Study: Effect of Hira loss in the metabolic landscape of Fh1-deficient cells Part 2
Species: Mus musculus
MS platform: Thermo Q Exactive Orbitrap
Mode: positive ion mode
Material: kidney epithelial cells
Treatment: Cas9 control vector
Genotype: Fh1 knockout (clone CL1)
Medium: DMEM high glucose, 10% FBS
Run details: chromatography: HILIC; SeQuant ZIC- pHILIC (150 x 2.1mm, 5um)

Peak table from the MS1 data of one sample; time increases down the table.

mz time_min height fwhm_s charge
212.065 1.68 2.8e5 10 -
308.091 1.68 2.0e5 25 -
246.145 1.68 1.9e5 17 -
224.128 1.68 1.8e5 27 -
152.107 1.68 1.8e5 13 -
200.092 1.68 1.7e5 18 -
300.289 1.70 7.5e5 23 1
184.097 1.70 5.2e5 13 -
258.074 1.70 2.7e5 8 -
213.122 1.70 1.6e5 40 -
105.000 1.70 1.4e5 10 -
453.187 1.72 9.0e5 13 -
461.210 1.72 4.8e5 8 -
100.076 1.72 4.3e5 32 -
246.242 1.72 4.0e5 19 -
157.170 1.72 3.9e5 38 -
332.005 1.72 2.9e5 129 -
221.115 1.72 2.7e5 9 -
147.027 1.72 2.5e5 11 -
212.077 1.72 2.5e5 17 -
88.112 1.72 2.0e5 34 -
90.055 1.72 1.8e5 15 -
180.081 1.72 1.7e5 15 -
147.024 1.72 1.5e5 6 -
272.107 1.72 1.5e5 13 -
495.351 1.72 1.5e5 18 -
101.107 1.72 1.2e5 13 -
86.060 1.74 8.3e5 13 -
212.109 1.74 3.5e5 23 -
100.112 1.74 3.3e5 44 -
95.060 1.74 3.2e5 33 -
146.980 1.74 3.0e5 35 -
161.092 1.74 2.5e5 8 -
282.279 1.74 1.9e5 19 -
138.091 1.74 1.8e5 11 -
124.076 1.74 1.5e5 10 -
116.107 1.74 1.5e5 23 -
150.055 1.74 1.2e5 40 -
141.113 1.76 9.8e5 28 -
509.184 1.76 6.9e5 14 -
213.094 1.76 6.0e5 25 -
130.050 1.76 5.9e5 10 -
129.139 1.76 3.3e5 28 -
401.195 1.76 2.8e5 19 -
170.092 1.76 2.0e5 9 -
101.071 1.76 1.8e5 19 -
409.175 1.76 1.6e5 10 -
354.036 1.76 1.4e5 16 -
175.108 1.76 1.4e5 10 -
112.112 1.76 1.3e5 15 -
144.982 1.78 5.4e5 32 -
163.053 1.78 2.6e5 20 -
157.097 1.78 2.3e5 32 -
128.071 1.78 2.2e5 22 -
454.191 1.78 1.6e5 10 -
139.050 1.78 1.5e5 13 -
205.118 1.78 1.4e5 13 -
236.113 1.78 1.3e5 6 -
327.381 1.78 1.2e5 23 -
146.081 1.80 5.0e5 13 -
110.060 1.80 1.8e5 24 -
109.076 1.80 1.6e5 24 -
164.067 1.80 1.3e5 38 -
176.092 1.80 1.2e5 14 -
212.084 1.82 7.3e5 32 -
216.066 1.82 3.3e5 39 -
167.093 1.82 2.6e5 10 -
203.103 1.82 2.4e5 11 -
344.034 1.82 2.2e5 57 -
112.087 1.82 1.9e5 21 -
193.108 1.82 1.7e5 9 -
447.160 1.82 1.3e5 28 -
212.087 1.84 6.8e5 29 -
212.081 1.84 3.5e5 21 -
212.112 1.84 2.6e5 9 -
174.992 1.84 2.4e5 53 -
212.180 1.84 2.4e5 15 -
147.076 1.84 1.6e5 11 -
215.023 1.84 1.4e5 58 -
315.158 1.87 1.2e6 20 1
423.183 1.87 9.9e5 21 1
74.096 1.87 3.5e5 56 -
171.076 1.87 3.4e5 15 -
120.066 1.87 2.4e5 33 -
212.011 1.87 2.1e5 21 -
132.066 1.87 1.8e5 15 -
427.154 1.87 1.7e5 23 -
339.621 1.87 1.5e5 28 -
177.055 1.87 1.4e5 24 -
254.994 1.87 1.2e5 11 -
294.154 1.87 1.2e5 11 -
218.138 1.89 4.0e5 10 -
461.139 1.89 1.6e5 23 -
168.069 1.89 1.5e5 18 -
656.252 1.91 3.5e5 26 1
250.051 1.93 8.2e5 39 1
326.378 1.93 4.6e5 28 -
346.031 1.93 2.4e5 64 -
212.078 1.93 2.0e5 13 -
275.103 1.93 1.6e5 38 -
173.128 1.93 1.6e5 21 -
141.066 1.95 3.2e5 21 -
200.172 1.95 1.9e5 49 -
288.225 1.95 1.5e5 34 -
186.132 1.95 1.5e5 40 -
262.165 1.97 1.5e5 18 -
212.129 1.97 1.2e5 14 -
398.262 1.99 1.3e5 8 -
134.027 2.03 8.4e5 21 -
128.953 2.03 2.5e5 33 -
208.133 2.03 1.4e5 43 -
124.059 2.06 7.7e5 14 -
98.984 2.06 5.7e5 6 -
219.097 2.06 2.2e5 19 -
212.063 2.06 1.9e5 4 -
212.112 2.06 1.3e5 6 -
212.033 2.08 1.4e5 33 -
256.059 2.08 1.2e5 33 -
98.984 2.20 5.8e5 11 -
425.214 2.22 1.2e5 37 -
98.984 2.37 4.7e5 6 -
405.201 2.39 2.2e5 32 -
276.196 2.43 5.0e5 42 1
332.185 2.43 2.9e5 40 -
361.222 2.43 1.3e5 43 -
347.170 2.45 2.4e5 49 -
329.159 2.48 1.3e5 25 -
414.260 2.48 1.2e5 11 -
400.244 2.50 1.0e6 75 -
288.253 2.50 4.2e5 34 -
383.217 2.52 6.0e5 38 1
305.159 2.52 1.5e5 29 -
336.180 2.52 1.2e5 26 -
313.176 2.54 8.0e5 18 -
564.359 2.54 3.6e5 33 -
82.053 2.54 2.6e5 301 -
125.084 2.54 2.3e5 6 -
438.379 2.54 1.7e5 32 -
526.431 2.54 1.3e5 67 -
404.187 2.56 4.1e5 239 -
365.207 2.56 2.9e5 37 -
151.032 2.56 2.8e5 9 -
288.150 2.56 2.5e5 44 1
401.248 2.56 2.3e5 25 -
229.141 2.56 1.7e5 9 -
208.170 2.56 1.2e5 33 -
704.578 2.56 1.2e5 18 -
151.096 2.58 9.7e5 9 1
388.254 2.58 7.3e5 24 1
146.980 2.58 5.9e5 13 -
520.333 2.58 5.8e5 23 1
522.355 2.58 5.6e5 9 1
122.096 2.58 4.5e5 13 -
438.298 2.58 4.1e5 10 -
193.134 2.58 3.9e5 11 -
302.305 2.58 3.5e5 9 1
431.198 2.58 3.2e5 35 -
502.293 2.58 3.2e5 9 1
524.372 2.58 2.5e5 10 1
240.170 2.58 2.5e5 9 -
168.123 2.58 2.5e5 10 -
354.285 2.58 2.5e5 28 1
466.329 2.58 2.4e5 6 -
239.148 2.58 2.4e5 26 -
270.181 2.58 1.7e5 9 -
299.306 2.58 1.7e5 6 -
526.293 2.58 1.7e5 6 -
172.133 2.58 1.5e5 28 -
108.081 2.58 1.5e5 19 -
394.353 2.58 1.5e5 34 -
254.150 2.58 1.5e5 5 -
388.197 2.58 1.4e5 14 -
537.166 2.58 1.2e5 117 -
251.176 2.58 1.2e5 30 -
496.340 2.60 1.3e6 6 1
432.280 2.60 8.9e5 23 1
476.306 2.60 8.0e5 23 1
482.360 2.60 6.6e5 5 -
256.165 2.60 6.3e5 9 -
494.324 2.60 5.9e5 5 -
440.313 2.60 5.2e5 5 -
344.228 2.60 5.1e5 23 1
231.170 2.60 4.5e5 5 -
214.253 2.60 3.4e5 8 -
300.202 2.60 3.0e5 20 -
343.295 2.60 2.5e5 5 -
601.334 2.60 2.1e5 5 -
468.309 2.60 2.1e5 5 -
111.055 2.60 2.0e5 71 -
482.405 2.60 1.8e5 38 1
482.324 2.60 1.7e5 8 -
264.124 2.60 1.5e5 23 -
565.362 2.60 1.3e5 19 -
268.154 2.60 1.3e5 18 -
94.065 2.60 1.2e5 40 -
116.053 2.62 1.1e6 4 -
161.092 2.62 9.0e5 4 -
190.090 2.62 8.6e5 5 -
394.189 2.62 8.6e5 4 -
226.180 2.62 8.6e5 5 -
306.181 2.62 8.6e5 8 -
190.053 2.62 8.3e5 4 -
261.121 2.62 7.7e5 10 1
237.123 2.62 7.2e5 4 -
101.071 2.62 6.5e5 4 -
449.123 2.62 6.5e5 5 -
127.087 2.62 6.0e5 6 -
150.038 2.62 5.3e5 5 -
170.117 2.62 5.0e5 5 -
247.166 2.62 5.0e5 5 -
295.165 2.62 4.9e5 8 -
98.984 2.62 4.7e5 6 -
280.165 2.62 4.4e5 4 -
262.143 2.62 4.0e5 5 -
283.122 2.62 3.2e5 6 -
154.086 2.62 3.2e5 6 -
314.180 2.62 3.2e5 6 -
132.102 2.62 3.1e5 10 -
244.263 2.62 3.1e5 5 -
399.212 2.62 3.0e5 5 -
120.066 2.62 3.0e5 11 -
183.102 2.62 2.7e5 8 -
330.202 2.62 2.7e5 6 -
608.385 2.62 2.6e5 21 -
86.096 2.62 2.5e5 11 -
116.071 2.62 2.4e5 8 -
318.300 2.62 2.4e5 5 -
74.060 2.62 2.3e5 16 -
274.274 2.62 2.1e5 8 -
170.129 2.62 2.1e5 5 -
186.222 2.62 2.0e5 5 -
316.284 2.62 2.0e5 6 -
210.112 2.62 1.8e5 6 -
246.133 2.62 1.8e5 5 -
180.102 2.62 1.8e5 11 -
225.123 2.62 1.8e5 4 -
142.123 2.62 1.7e5 11 -
126.091 2.62 1.7e5 6 -
284.295 2.62 1.7e5 13 -
112.076 2.62 1.5e5 8 -
366.212 2.62 1.4e5 9 -
424.363 2.62 1.2e5 38 -
260.160 2.64 1.3e6 6 -
147.076 2.64 1.2e6 5 -
509.184 2.64 7.1e5 5 -
215.139 2.64 6.7e5 11 -
109.059 2.64 6.5e5 4 -
209.102 2.64 5.2e5 5 -
167.087 2.64 5.0e5 4 -
257.149 2.64 4.8e5 91 -
250.093 2.64 3.7e5 4 -
140.082 2.64 3.4e5 4 -
253.118 2.64 3.0e5 4 -
102.017 2.64 2.9e5 4 -
124.100 2.64 2.8e5 8 -
102.055 2.64 2.7e5 6 -
172.097 2.64 2.6e5 8 -
274.139 2.64 2.6e5 4 -
198.112 2.64 2.1e5 13 -
245.149 2.64 2.1e5 14 -
644.347 2.64 1.9e5 5 -
272.186 2.64 1.8e5 10 -
157.097 2.64 1.8e5 52 -
138.055 2.64 1.7e5 9 -
342.373 2.64 1.6e5 4 -
284.331 2.64 1.4e5 4 -
200.128 2.64 1.4e5 10 -
125.071 2.64 1.3e5 16 -
140.070 2.64 1.2e5 10 -
150.055 2.66 9.8e5 6 -
305.303 2.66 5.4e5 20 -
147.027 2.66 5.4e5 5 -
342.202 2.66 3.9e5 24 -
105.000 2.66 3.6e5 5 -
147.024 2.66 2.7e5 5 -
158.081 2.66 2.3e5 48 -
234.134 2.66 1.4e5 14 -
171.078 2.69 1.1e6 6 -
124.076 2.69 8.4e5 6 -
88.076 2.69 8.2e5 83 -
347.141 2.69 5.9e5 5 -
157.170 2.69 3.0e5 58 -
282.142 2.69 1.8e5 10 -
229.061 2.69 1.6e5 5 -
90.091 2.71 4.5e5 30 -
309.326 2.71 3.5e5 23 -
95.060 2.71 3.0e5 37 -
244.154 2.71 2.2e5 8 -
80.049 2.71 1.4e5 27 -
203.103 2.73 2.8e5 9 -
266.139 2.73 1.9e5 9 -
129.139 2.73 1.5e5 20 -
186.124 2.73 1.3e5 46 -
146.165 2.75 1.1e6 29 1
98.984 2.75 5.5e5 6 -
112.087 2.75 1.9e5 41 -
137.046 2.77 2.4e5 8 -
212.104 2.77 2.1e5 14 -
212.129 2.79 1.2e5 8 -
212.064 2.79 1.2e5 17 -
134.027 2.81 7.3e5 10 -
610.214 2.81 1.3e5 10 -
446.168 2.83 1.5e5 14 -
130.050 2.85 1.3e6 9 -
98.984 2.85 5.4e5 6 -
377.145 2.85 3.1e5 16 -
302.149 2.85 2.3e5 24 -
212.105 2.88 3.1e5 19 -
151.061 2.88 2.7e5 9 -
212.125 2.88 1.5e5 6 -
191.111 2.90 1.6e5 20 -
486.281 2.90 1.2e5 42 -
88.076 2.92 5.9e5 5 -
163.054 2.92 3.7e5 54 -
283.103 2.92 1.8e5 13 -
90.055 2.92 1.5e5 8 -
425.214 2.94 1.2e5 41 -
220.142 2.96 1.8e5 10 -
98.023 2.96 1.2e5 10 -
114.091 2.98 1.1e6 14 -
264.082 2.98 1.7e5 14 -
369.152 2.98 1.3e5 29 -
435.177 2.98 1.3e5 14 -
462.024 2.98 1.2e5 9 -
221.115 3.00 5.1e5 13 -
258.074 3.00 4.6e5 11 -
475.170 3.00 1.9e5 11 -
184.097 3.02 8.1e5 13 1
88.076 3.02 7.4e5 5 -
323.181 3.02 4.5e5 13 -
191.048 3.02 4.5e5 11 -
175.053 3.02 3.0e5 10 -
90.055 3.02 2.7e5 11 -
390.223 3.02 2.3e5 10 -
99.055 3.02 2.1e5 64 -
174.112 3.02 1.4e5 25 -
246.114 3.02 1.4e5 10 -
453.188 3.05 1.2e6 17 1
88.022 3.05 7.8e5 10 -
175.108 3.05 2.9e5 15 -
480.232 3.05 1.7e5 13 -
307.186 3.05 1.5e5 13 -
187.096 3.05 1.2e5 28 -
255.145 3.07 3.9e5 19 -
405.200 3.07 2.0e5 38 -
220.087 3.07 2.0e5 11 -
220.031 3.07 1.7e5 8 -
257.113 3.07 1.5e5 14 -
111.067 3.09 2.9e5 57 -
132.066 3.09 2.1e5 20 -
177.054 3.09 1.5e5 52 -
305.124 3.09 1.4e5 11 -
98.984 3.11 6.1e5 24 -
251.077 3.11 4.7e5 10 -
137.046 3.11 3.6e5 10 -
281.295 3.13 4.8e5 33 -
479.191 3.13 1.3e5 13 -
193.064 3.13 1.3e5 13 -
212.109 3.13 1.2e5 26 -
258.108 3.15 3.6e5 13 -
164.092 3.15 1.6e5 14 -
275.103 3.15 1.5e5 22 -
162.112 3.15 1.5e5 14 -
207.113 3.17 1.1e6 13 1
112.051 3.17 4.3e5 11 -
216.066 3.17 2.2e5 41 -
182.056 3.17 1.7e5 14 -
212.062 3.17 1.4e5 14 -
138.066 3.19 3.3e5 19 -
176.092 3.19 1.2e5 24 -
315.158 3.21 4.9e5 23 1
128.071 3.21 1.8e5 49 -
212.091 3.23 7.4e5 8 -
86.060 3.23 7.2e5 23 -
409.175 3.23 3.4e5 13 -
205.118 3.23 2.9e5 16 -
180.077 3.23 2.8e5 10 -
114.091 3.26 1.2e6 18 -
171.076 3.26 9.0e5 15 1
146.081 3.26 8.1e5 14 1
192.087 3.26 1.6e5 10 -
197.128 3.26 1.3e5 17 -
115.069 3.28 6.1e5 5 -
347.149 3.28 3.1e5 10 -
137.059 3.28 2.5e5 10 -
215.139 3.30 3.2e5 10 -
126.066 3.30 1.9e5 14 -
96.044 3.30 1.3e5 13 -
136.048 3.34 4.6e5 6 -
246.145 3.34 2.6e5 19 -
218.139 3.36 1.2e6 14 1
79.021 3.36 8.4e5 20 -
174.992 3.38 2.4e5 55 -
114.062 3.40 5.9e5 7 -
114.073 3.40 2.9e5 10 -
114.051 3.40 2.1e5 5 -
114.057 3.40 1.6e5 10 -
136.048 3.42 8.5e5 9 -
496.277 3.42 1.7e5 12 -
155.093 3.42 1.6e5 9 -
